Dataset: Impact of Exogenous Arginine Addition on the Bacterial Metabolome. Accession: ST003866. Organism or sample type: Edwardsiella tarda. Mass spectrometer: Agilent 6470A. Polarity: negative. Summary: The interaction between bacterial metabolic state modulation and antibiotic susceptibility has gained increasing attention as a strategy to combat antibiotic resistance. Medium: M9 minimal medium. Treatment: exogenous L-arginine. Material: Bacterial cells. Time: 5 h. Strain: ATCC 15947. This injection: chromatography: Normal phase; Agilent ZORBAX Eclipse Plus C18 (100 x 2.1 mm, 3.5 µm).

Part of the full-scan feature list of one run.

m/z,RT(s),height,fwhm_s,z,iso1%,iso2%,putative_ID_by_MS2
112.985,482,5.7e7,3,-,-,-,
453.226,482,2.5e7,6,1,22,4,
586.300,486,1.6e7,5,1,28,6,
497.252,486,9.2e6,6,1,27,5,
265.148,487,1.1e8,6,1,14,5,C12H26O4S [M-H]-
333.135,488,9.6e6,5,1,14,5,
393.205,491,4.6e7,6,1,21,3,
225.185,491,5.6e6,6,1,15,-,
461.192,491,5.3e6,5,1,20,-,
106.061,493,5.4e6,2,-,-,-,
132.922,493,9.8e6,158,-,-,-,
560.221,495,1.6e7,8,1,25,5,
100.932,495,1.1e7,11,-,-,-,
492.234,495,9.7e7,7,1,22,-,
871.484,495,1.8e7,4,1,41,11,
424.247,495,1.8e9,4,1,19,4,
227.201,495,1.2e8,4,1,17,1,
849.502,495,6.0e7,3,1,44,13,
106.062,495,2.1e7,4,-,-,-,
106.064,495,7.7e6,4,-,-,-,
426.870,495,4.9e6,4,-,-,-,
421.646,495,4.9e6,4,-,-,-,
482.251,495,4.6e6,4,1,26,-,
939.472,495,4.3e6,5,1,47,14,
524.171,496,1.5e7,4,1,33,9,
214.048,496,4.2e6,4,-,-,-,
494.238,496,4.2e6,6,-,-,-,
243.196,496,5.6e6,5,1,19,-,
628.209,497,8.0e6,8,-,-,-,
586.300,498,4.3e7,5,1,27,6,
436.246,498,8.7e6,6,1,21,-,
132.922,499,1.0e7,5,-,-,-,
612.315,499,1.8e7,6,1,28,7,C27H51NO12P-
437.230,499,9.7e6,6,1,23,3,
393.205,501,5.6e7,7,1,22,3,
316.947,501,1.1e7,8,-,-,-,
461.192,501,5.1e6,6,1,21,4,
248.960,502,1.4e7,9,1,5,2,
180.972,502,8.7e6,9,-,-,-,
174.955,503,1.1e7,8,-,-,-,
106.062,505,7.5e6,2,-,-,-,
560.221,505,1.3e7,4,1,24,-,
628.209,505,5.9e6,4,1,24,-,
492.234,506,8.0e7,5,1,23,4,
132.922,506,1.1e7,12,-,-,-,
871.484,507,1.4e7,4,1,47,13,
424.247,508,2.9e9,5,1,19,4,
849.503,508,1.4e8,3,1,45,12,
106.064,508,1.3e7,5,-,-,-,
1274.756,508,8.3e6,3,1,64,22,
196.037,508,6.0e6,5,-,-,-,
227.201,508,7.7e7,5,1,14,1,
106.062,508,3.4e7,5,-,-,-,
524.171,508,3.1e7,4,1,34,8,
106.312,508,6.1e6,5,-,-,-,
1300.772,508,5.6e6,3,1,70,26,
875.518,509,8.6e7,4,1,45,12,
482.251,509,6.4e6,5,-,-,-,
438.262,509,5.9e6,5,1,22,-,
550.187,509,1.4e7,4,1,33,10,
450.262,510,1.6e9,5,1,24,4,
253.217,510,1.0e8,5,1,17,1,
130.943,510,4.5e7,33,-,-,-,
901.534,510,3.1e7,3,1,50,14,
112.565,510,1.8e7,4,-,-,-,
897.500,510,8.4e6,5,1,41,12,
508.267,510,5.5e6,5,1,32,-,
479.240,510,5.1e6,5,1,22,-,LPG 16:2; C22H41O9P [M-H]-
453.133,510,4.6e6,5,-,-,-,
447.418,510,4.4e6,5,-,-,-,
455.241,510,2.5e8,5,1,24,4,
424.274,511,4.3e6,2,-,-,-,
923.515,511,4.2e6,4,1,47,15,
112.567,511,1.2e7,5,-,-,-,
518.249,512,4.9e7,5,1,25,4,
586.237,512,7.9e6,4,1,25,6,
112.568,512,5.1e6,3,-,-,-,
612.315,512,4.8e7,5,1,31,7,C27H51NO12P-
523.228,513,5.5e6,4,1,27,6,
309.174,514,6.4e6,6,1,15,-,
384.935,515,5.1e6,8,1,8,-,
112.984,516,4.9e7,9,1,2,1,
248.960,516,1.3e7,8,1,5,2,
174.955,516,1.1e7,8,1,3,-,
316.947,516,9.8e6,8,-,-,-,
180.972,516,7.3e6,8,1,4,-,
381.204,519,2.6e7,5,1,20,3,C17H34O7P-
311.168,519,6.5e6,14,1,20,-,C17H27O3S-
586.237,519,1.0e7,9,1,27,6,
654.225,519,4.7e6,4,1,30,-,
518.249,520,6.9e7,9,1,26,-,
100.932,520,1.4e7,4,-,-,-,
132.922,520,1.3e7,13,-,-,-,
116.920,520,6.0e6,111,1,10,17,
901.534,521,1.4e8,4,1,48,14,
923.515,521,1.2e7,6,1,53,-,
1352.804,521,8.5e6,3,1,78,33,
100.171,521,4.5e6,3,-,-,-,
550.187,522,3.2e7,4,1,34,9,
112.568,522,1.5e7,5,-,-,-,
447.416,522,1.0e7,3,-,-,-,
112.816,522,7.6e6,5,-,-,-,
450.263,522,3.4e9,5,1,20,4,
253.217,522,8.0e7,5,1,17,2,
112.566,522,3.7e7,6,-,-,-,
453.131,522,1.4e7,3,-,-,-,
451.302,522,6.3e6,5,-,-,-,
196.037,522,4.5e6,4,-,-,-,
438.262,522,1.0e7,5,1,28,-,
453.136,523,1.1e7,3,-,-,-,
466.256,523,6.9e6,5,1,23,-,C21H41NO8P-
508.267,523,8.7e6,5,1,27,-,
455.241,526,3.0e8,6,1,26,5,
523.228,527,9.4e6,4,1,24,5,
353.200,527,5.6e6,5,1,17,4,
481.257,528,7.4e8,6,1,24,5,
549.244,528,2.5e7,6,1,25,6,
120.314,528,8.9e6,6,-,-,-,
617.232,528,4.1e6,5,1,27,7,
248.960,530,1.1e7,15,-,-,-,
316.947,530,8.4e6,16,1,8,-,
381.204,530,2.9e7,6,1,19,3,C17H34O7P-
174.955,531,8.7e6,15,1,4,-,
180.972,531,6.2e6,16,-,-,-,
626.332,532,6.1e7,6,1,31,7,C28H53NO12P-
384.935,532,4.5e6,16,1,9,-,
531.195,534,8.8e6,6,1,25,5,
599.182,534,4.5e6,6,1,27,6,
395.220,534,1.1e9,6,1,18,3,C18H36O7P-
227.201,534,1.2e8,7,1,17,1,
407.220,534,7.9e7,6,1,21,3,
463.208,534,7.2e7,6,1,20,4,C19H37NaO9P-
152.995,534,5.0e6,7,-,-,-,
438.262,535,4.2e7,4,1,23,3,
112.984,536,4.6e7,16,1,3,-,
466.256,537,6.2e6,6,1,22,-,
116.069,538,5.0e6,2,-,-,-,
100.932,539,1.5e7,5,-,-,-,
600.253,539,7.3e6,9,1,28,-,
532.265,540,6.2e7,8,1,29,5,C25H43NO9P-
132.922,540,1.4e7,11,-,-,-,
951.546,540,8.2e6,6,-,-,-,C44H86N2NaO14P2-
492.271,541,8.9e6,4,1,24,-,
117.927,541,4.4e6,7,-,-,-,
267.233,542,2.4e8,5,1,19,2,
214.048,542,4.4e6,5,-,-,-,
464.278,542,3.9e9,5,1,22,4,
929.565,542,1.4e8,4,1,47,15,C44H87N2O14P2-
116.069,542,4.4e7,5,-,-,-,
564.202,542,3.7e7,4,1,34,8,
116.072,542,1.7e7,5,-,-,-,
946.543,542,1.6e7,4,1,51,18,
116.320,542,9.4e6,5,-,-,-,
1394.849,542,7.8e6,4,1,76,29,
103.286,542,4.3e6,3,-,-,-,
481.256,543,1.2e9,5,1,29,5,
120.314,543,1.4e7,5,-,-,-,
461.302,543,1.2e7,3,-,-,-,
482.278,543,5.6e6,4,-,-,-,
465.312,543,4.9e6,2,-,-,-,
120.317,543,6.1e6,4,-,-,-,
481.052,543,5.0e6,2,-,-,-,
952.549,543,4.1e6,6,-,-,-,
461.296,543,5.2e6,3,1,44,-,
860.507,544,1.9e7,4,1,51,13,
478.293,544,3.7e7,4,1,25,5,
464.470,544,1.3e7,1,-,-,-,
522.283,544,9.9e6,5,1,28,-,C24H45NO9P-
100.932,544,1.6e7,6,-,-,-,
626.331,545,1.6e8,5,1,32,7,C28H53NO12P-
549.243,545,7.3e6,5,1,24,-,
395.220,547,9.7e8,6,1,20,3,C18H36O7P-
407.220,547,7.1e7,6,1,21,4,
112.984,547,4.0e7,8,1,2,-,
463.207,547,3.6e7,5,1,22,4,C19H37NaO9P-
174.955,547,5.3e6,7,-,-,-,
180.972,547,4.2e6,8,-,-,-,
531.195,547,4.2e6,5,1,24,-,
596.320,548,6.2e6,5,1,34,-,
452.279,548,4.0e8,5,1,27,4,
255.232,548,2.5e7,4,1,17,-,
520.265,548,2.0e7,5,1,27,-,
105.309,548,1.2e7,2,-,-,-,
848.507,548,4.4e6,4,1,44,14,
132.922,549,1.5e7,6,-,-,-,
493.256,549,8.5e6,5,1,25,-,LPG 17:2; C23H43O9P [M-H]-
817.464,549,6.5e6,4,1,45,11,
874.523,550,6.3e6,4,1,51,14,
478.256,550,5.7e6,5,1,31,-,
325.184,550,4.9e6,7,-,-,-,C18H29O3S-
421.236,550,2.0e9,6,1,21,4,C20H38O7P-
489.223,550,7.0e7,4,1,25,4,C21H39NaO9P-
105.309,550,2.2e7,6,-,-,-,
536.298,550,8.7e6,5,1,29,-,
614.330,550,7.0e6,5,1,36,-,
557.210,550,6.7e6,4,1,25,-,
521.298,550,5.9e6,4,1,23,-,
105.560,550,4.5e6,6,-,-,-,
843.480,551,1.6e7,4,1,42,13,C40H77O14P2-
116.069,551,1.4e7,2,-,-,-,
105.311,551,8.8e6,6,-,-,-,
253.217,552,2.1e8,7,1,18,2,
100.932,552,1.8e7,9,-,-,-,
132.922,552,1.8e7,9,-,-,-,
533.268,552,1.3e7,4,1,17,-,
421.071,552,1.0e7,3,-,-,-,
293.179,552,8.5e6,12,-,-,-,C14H29O4S-
131.943,552,7.4e6,90,-,-,-,
908.505,552,4.5e6,4,1,38,-,
886.523,553,4.6e7,7,1,50,15,
521.159,553,9.3e6,6,1,33,-,
464.278,555,5.8e9,6,1,21,4,
116.072,555,2.6e7,6,-,-,-,
267.233,555,1.2e8,6,1,19,2,
116.069,555,6.3e7,7,-,-,-,
116.320,555,1.4e7,6,-,-,-,
929.566,556,2.5e8,5,1,50,14,
103.286,556,8.3e6,4,-,-,-,
1394.849,556,1.4e7,4,1,75,32,
116.322,556,1.3e7,3,-,-,-,
492.272,556,1.1e7,8,1,28,-,
461.315,556,6.8e6,6,-,-,-,
116.324,556,5.2e6,2,-,-,-,
196.037,556,5.0e6,6,-,-,-,
467.284,556,5.0e7,6,1,8,-,
564.202,556,4.6e7,6,1,33,9,
461.297,556,2.1e7,2,-,-,-,
538.315,556,5.6e6,4,1,28,-,C25H49NO9P-
435.209,556,4.9e6,9,1,29,-,
462.292,556,4.3e6,5,-,-,-,
951.546,557,7.1e6,8,-,-,-,C44H86N2NaO14P2-
943.580,557,7.1e6,4,1,59,24,
117.927,558,4.8e6,16,1,10,-,
130.943,558,6.6e7,69,-,-,-,
116.919,558,6.3e6,32,-,-,-,
532.265,558,4.5e7,5,-,-,-,
600.253,558,5.6e6,11,1,28,-,
522.283,559,1.4e7,5,1,30,-,
917.565,559,5.7e6,5,1,56,15,
452.308,560,4.6e6,5,1,35,-,
478.293,561,1.5e8,7,1,26,5,
100.932,561,1.7e7,4,-,-,-,
255.232,561,1.5e7,4,1,18,-,
281.248,561,9.5e6,5,1,19,-,
397.241,561,9.2e6,5,1,27,4,
546.281,561,6.0e6,5,1,31,-,
905.565,561,4.3e6,3,1,50,17,C42H87N2O14P2-
452.278,562,6.8e8,5,1,25,4,
520.265,562,2.9e7,4,1,24,-,
113.070,562,8.3e6,4,-,-,-,
874.523,562,9.2e6,4,1,42,14,
421.271,563,1.6e7,6,1,22,-,
421.279,563,6.4e6,6,-,-,-,
423.837,563,4.1e6,3,-,-,-,
100.932,564,1.6e7,4,-,-,-,
105.311,564,8.5e6,9,-,-,-,
116.919,564,6.5e6,14,-,-,-,
421.236,565,2.0e9,9,1,20,4,C20H38O7P-
489.223,565,8.7e7,9,1,24,4,C21H39NaO9P-
105.309,565,2.3e7,8,-,-,-,
843.480,565,1.5e7,6,1,49,12,C40H77O14P2-
105.560,565,4.8e6,9,-,-,-,
625.198,566,5.9e6,9,-,-,-,
557.211,566,9.8e6,10,1,26,-,
132.922,567,1.5e7,2,-,-,-,
421.404,567,8.1e6,2,1,17,-,
450.262,567,5.6e6,29,-,-,-,LPE 16:1; C21H42NO7P [M-H]-
421.385,567,4.4e6,2,-,-,-,
421.088,568,4.3e6,1,-,-,-,
421.270,571,8.7e6,4,-,-,-,
495.273,574,4.4e8,8,1,29,6,
478.294,574,3.1e8,5,1,29,5,
546.281,574,1.9e7,5,1,28,5,
281.248,574,6.4e6,5,1,21,-,
409.236,574,5.7e6,9,1,22,-,C19H38O7P-
123.818,574,5.3e6,6,-,-,-,
563.260,574,1.2e7,9,1,27,6,
123.821,576,4.2e6,6,-,-,-,
594.305,576,5.2e6,8,1,31,8,C27H49NO11P-
375.275,583,5.3e6,5,1,22,3,
452.279,585,2.4e7,8,1,23,3,
492.273,585,4.5e6,8,-,-,-,
483.274,586,4.4e7,6,1,26,4,
581.526,588,1.3e7,21,1,38,8,
409.236,590,8.1e6,8,1,21,-,
506.288,592,1.4e7,5,1,27,5,
365.246,592,4.5e6,5,1,20,31,
375.275,592,3.4e7,5,1,22,3,
132.922,592,1.7e7,19,-,-,-,
117.927,592,4.5e6,28,-,-,-,
495.273,594,8.0e8,6,1,25,5,
492.311,594,2.9e8,5,1,29,5,
563.260,594,2.2e7,7,1,26,5,
560.297,594,1.7e7,5,1,28,5,
295.264,594,1.6e7,4,1,22,-,
123.818,594,9.3e6,6,-,-,-,
654.362,596,4.3e6,6,1,36,9,
108.813,596,1.0e7,2,-,-,-,
483.272,599,7.9e7,6,1,24,4,
509.288,599,4.4e7,6,1,26,5,
492.273,599,1.5e7,5,1,24,-,
117.927,599,4.3e6,5,-,-,-,
435.252,599,2.0e9,10,1,21,4,C21H40O7P-
480.308,599,1.0e7,4,1,26,-,
108.815,599,8.4e6,10,-,-,-,
267.233,600,1.8e8,11,1,20,2,
503.239,600,1.2e8,9,-,-,-,
871.512,600,1.3e7,6,1,47,16,C42H81O14P2-
437.984,600,5.4e6,4,-,-,-,
432.544,600,5.4e6,4,-,-,-,
108.813,601,2.3e7,10,-,-,-,
132.922,601,1.8e7,7,-,-,-,
109.064,601,4.8e6,10,-,-,-,
505.244,601,5.2e6,8,-,-,-,
893.494,601,4.9e6,7,1,51,16,
435.078,604,9.6e6,7,1,22,-,
437.980,604,6.4e6,4,-,-,-,
432.550,604,6.4e6,3,-,-,-,
435.288,605,1.5e7,5,-,-,-,
506.288,606,1.4e7,9,1,27,5,C24H45NO8P-
295.264,606,1.1e7,5,1,20,3,
928.570,606,1.1e7,4,1,48,16,
116.920,606,7.9e6,33,-,-,-,
492.310,607,6.0e8,5,1,30,6,
560.297,607,3.4e7,5,1,25,5,
123.077,607,7.1e6,4,-,-,-,
985.628,607,5.9e6,4,1,52,12,
435.411,607,4.7e6,5,-,-,-,
628.284,607,6.7e6,6,1,31,-,C28H48NNaO11P-
506.323,609,8.9e6,5,1,31,6,
480.309,612,2.0e7,5,1,26,5,
116.920,612,7.7e6,6,-,-,-,
423.253,614,2.3e8,5,1,25,4,
255.233,614,2.5e7,5,1,17,1,
491.238,614,1.8e7,5,1,25,4,
132.922,616,1.9e7,4,-,-,-,
117.927,616,4.6e6,14,-,-,-,
503.240,616,1.2e8,15,-,-,-,
438.259,616,9.5e6,13,1,12,-,
893.494,616,7.1e6,9,-,-,-,
505.244,616,5.2e6,15,-,-,-,
435.307,616,5.1e6,7,1,16,-,
108.813,617,2.2e7,12,-,-,-,
871.512,617,8.6e6,7,-,-,-,C42H81O14P2-
109.064,617,4.7e6,11,-,-,-,
707.202,617,5.5e6,19,-,-,-,
435.252,618,1.9e9,12,1,21,4,C21H40O7P-
504.242,618,2.9e7,16,-,-,-,
108.815,618,8.5e6,13,-,-,-,
872.515,618,4.2e6,7,1,31,-,
130.943,619,6.9e7,49,-,-,-,
335.220,619,5.1e6,4,1,20,-,
639.214,621,1.2e7,17,-,-,-,
435.087,621,1.0e7,5,1,20,5,
571.226,621,2.2e7,17,1,28,-,
116.919,621,8.8e6,13,-,-,-,
435.409,622,6.2e6,6,1,21,-,
255.233,625,2.4e7,5,1,18,1,
323.220,625,1.7e7,5,1,18,2,C17H32NaO4-
509.288,627,2.6e7,13,1,26,5,
403.306,634,1.6e7,5,1,23,4,
112.985,635,8.4e7,3,-,-,-,
423.253,639,8.9e7,10,1,25,4,
491.239,639,1.2e7,9,1,22,5,C21H41NaO9P-
633.450,639,5.2e6,23,1,36,-,C34H66O8P-
130.943,641,9.4e7,7,-,-,-,
115.920,643,1.4e8,6,-,-,-,
130.943,643,1.5e8,5,1,1,3,
403.307,643,5.4e7,5,1,25,4,
116.920,643,1.8e7,8,-,-,-,
131.943,643,1.8e7,7,1,8,-,
128.949,643,7.5e6,7,-,-,-,
101.932,643,5.2e6,8,1,7,-,
393.277,643,4.5e6,5,1,26,29,
457.226,644,4.7e6,5,1,34,6,
112.985,645,9.1e7,12,-,-,-,
449.269,647,8.1e7,10,1,26,4,C22H42O7P-
517.254,647,1.2e7,9,1,26,5,C23H43NaO9P-
281.248,647,8.8e6,14,1,20,3,
633.450,652,5.2e6,22,1,39,9,C34H66O8P-
130.943,655,6.0e7,4,-,-,-,
112.985,655,1.0e8,10,-,-,-,
384.936,658,2.6e7,53,-,-,-,
520.910,658,1.4e7,52,1,10,4,
588.898,658,1.1e7,47,1,12,-,
452.923,658,1.9e7,53,1,9,-,
316.948,659,3.9e7,56,-,-,-,
112.984,659,9.9e7,2,-,-,-,
112.985,662,1.0e8,9,1,3,1,
180.972,663,2.2e7,62,-,-,-,
248.961,664,3.9e7,59,-,-,-,
473.282,665,2.0e7,10,1,30,5,C28H42O4P-
656.886,665,6.1e6,45,1,13,5,
609.558,665,5.4e6,13,1,43,-,
695.504,665,5.2e6,12,1,51,-,
449.269,666,8.7e7,11,1,26,4,C22H42O7P-
517.255,666,1.6e7,10,1,28,5,C23H43NaO9P-
585.242,666,5.2e6,10,1,26,-,
112.985,667,9.9e7,2,-,-,-,
115.920,667,7.6e7,4,-,-,-,
